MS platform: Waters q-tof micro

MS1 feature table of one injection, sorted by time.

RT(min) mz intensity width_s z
3.44 926.574 1.4e3 2 1
3.45 803.541 1.8e3 3 -
3.45 910.552 1.6e3 2 -
3.45 842.511 6.5e3 4 1
3.45 750.501 4.8e3 3 1
3.45 688.529 2.7e3 3 1
3.45 700.569 2.3e3 2 -
3.45 700.524 2.2e3 3 1
3.45 383.331 2.2e3 2 1
3.45 1153.724 7.2e3 3 1
3.45 894.529 2.2e3 5 1
3.45 274.093 1.5e3 3 -
3.45 824.579 1.4e3 4 -
3.46 649.519 4.0e3 4 -
3.46 766.480 2.1e3 3 -
3.46 909.555 2.0e3 4 -
3.46 722.572 3.2e3 2 -
3.46 521.360 1.8e3 4 -
3.48 708.554 3.4e3 3 -
3.49 766.536 4.0e3 2 1
3.49 762.564 3.4e3 2 -
3.51 842.510 2.9e3 3 -
3.51 721.577 1.5e3 3 -
3.52 750.561 8.3e3 3 1
3.52 690.508 2.0e3 4 1
3.53 772.544 1.9e3 3 -
3.53 537.353 1.4e3 1 -
3.53 793.555 2.2e3 7 -
3.53 760.546 1.6e3 2 -
3.53 764.532 1.5e3 1 -
3.54 516.424 1.5e3 2 1
3.54 765.515 5.1e3 3 1
3.54 750.500 2.3e3 3 1
3.54 776.584 1.7e3 4 -
3.55 726.496 2.0e3 1 -
3.55 834.507 2.0e3 3 1
3.55 736.490 1.4e3 3 -
3.55 812.522 1.1e4 2 1
3.55 716.461 9.6e3 3 1
3.55 813.524 4.8e3 3 1
3.55 778.523 2.0e3 2 -
3.56 768.478 4.3e3 3 1
3.56 764.550 2.9e3 2 -
3.57 868.524 7.4e3 3 1
3.57 838.538 3.8e3 3 1
3.57 920.538 2.5e3 3 1
3.57 750.512 1.5e3 1 -
3.58 794.494 3.3e3 3 1
3.58 792.491 2.5e3 4 1
3.58 717.529 2.5e3 3 -
3.58 842.559 1.4e3 2 -
3.58 738.502 1.7e3 3 -
3.59 742.480 8.7e3 4 1
3.59 776.522 8.6e3 5 1
3.59 828.559 2.1e3 2 -
3.59 869.541 1.5e3 2 -
3.59 788.533 1.5e3 5 1
3.60 881.516 4.3e3 3 1
3.60 550.491 3.9e3 3 -
3.60 714.539 2.0e3 2 -
3.60 743.558 1.6e3 2 -
3.60 784.585 1.6e3 1 -
3.60 650.512 7.4e3 3 -
3.60 764.560 2.1e3 2 -
3.60 792.548 4.9e3 4 -
3.60 809.516 2.5e3 3 -
3.61 778.581 1.6e3 2 -
3.61 764.528 3.5e3 2 -
3.61 878.570 6.5e3 3 1
3.61 740.550 1.4e3 2 -
3.62 708.525 1.7e3 2 -
3.62 888.558 5.1e3 4 -
3.62 930.606 2.5e3 3 -
3.62 923.502 2.4e3 4 1
3.62 894.540 1.6e3 2 -
3.62 750.506 1.5e3 4 -
3.62 778.599 1.4e3 2 -
3.63 339.290 3.7e3 6 1
3.63 818.510 3.2e3 4 1
3.63 857.507 1.8e3 2 -
3.63 844.528 1.4e3 2 1
3.63 929.508 1.4e3 3 -
3.63 802.537 1.1e4 3 1
3.63 581.309 2.6e3 4 1
3.63 829.554 2.5e3 1 -
3.63 784.574 2.0e3 4 -
3.63 490.466 1.7e3 3 -
3.63 911.565 7.3e3 6 -
3.63 928.592 4.6e3 5 1
3.65 764.554 2.6e3 3 -
3.65 880.586 6.4e3 3 1
3.65 805.556 4.2e3 4 -
3.65 676.536 3.7e3 2 -
3.65 912.569 3.3e3 7 -
3.65 772.694 2.3e3 2 -
3.65 791.579 1.7e3 2 -
3.66 386.555 8.3e3 2 -
3.66 1155.739 4.3e3 2 1
3.66 385.926 3.8e3 1 -
3.66 241.196 2.0e3 2 -
